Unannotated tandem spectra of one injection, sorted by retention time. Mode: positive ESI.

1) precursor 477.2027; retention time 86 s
strong (above 10% of base peak):
299.0917 84.9599 317.1022 271.0967 281.0806
weak (below 10%):
289.1066 253.0862 300.0952 102.9707

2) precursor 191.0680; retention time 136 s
strong (above 10% of base peak):
191.0678 120.0809 173.0715
weak (below 10%):
114.1289 146.0963 116.9663 173.0034 139.9420 120.0483

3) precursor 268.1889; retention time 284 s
strong (above 10% of base peak):
268.1885 250.1783 91.8649 91.8700
weak (below 10%):
123.0799

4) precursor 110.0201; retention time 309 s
strong (above 10% of base peak):
87.0042 77.9990
weak (below 10%):
96.0094 67.0546 72.9375 81.0702 88.0043 79.0546 86.0065 105.0033

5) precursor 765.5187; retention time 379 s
strong (above 10% of base peak):
299.1533 523.3311 281.1425 255.1631 317.1632 273.1740
weak (below 10%):
524.3359 271.1578 227.1319 91.8680

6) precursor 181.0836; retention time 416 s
strong (above 10% of base peak):
116.9719 139.9878 123.0416 56.9653
weak (below 10%):
57.9353 181.0833 97.9916 123.0806 98.9612 70.0654

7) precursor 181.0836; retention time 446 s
strong (above 10% of base peak):
116.9720 139.9879 123.0417
weak (below 10%):
56.9652 181.0838 57.9353 98.9614 148.9621 123.0803 140.0689

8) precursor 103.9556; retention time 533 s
strong (above 10% of base peak):
62.9296 58.0658
weak (below 10%):
60.0813 98.9733

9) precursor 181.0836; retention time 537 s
strong (above 10% of base peak):
116.9720 139.9878 123.0416
weak (below 10%):
98.9615 57.9353 123.0802 181.0834 148.9619 113.9636 86.0485

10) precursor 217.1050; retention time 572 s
strong (above 10% of base peak):
217.1050 80.9481 91.8675
weak (below 10%):
171.1086

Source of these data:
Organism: Pseudomonas psychrophila
MS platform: Q Exactive
Preparation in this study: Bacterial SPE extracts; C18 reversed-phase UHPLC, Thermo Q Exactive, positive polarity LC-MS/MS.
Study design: Extracts of Pseudomonas psychrophila isolates from cheese were profiled by untargeted LC-MS/MS. Some cultures were grown with added iron (3 mM Fe), alongside blanks and standard mixes.
Sample: method: C18 RP, positive, Q Exactive
Dataset: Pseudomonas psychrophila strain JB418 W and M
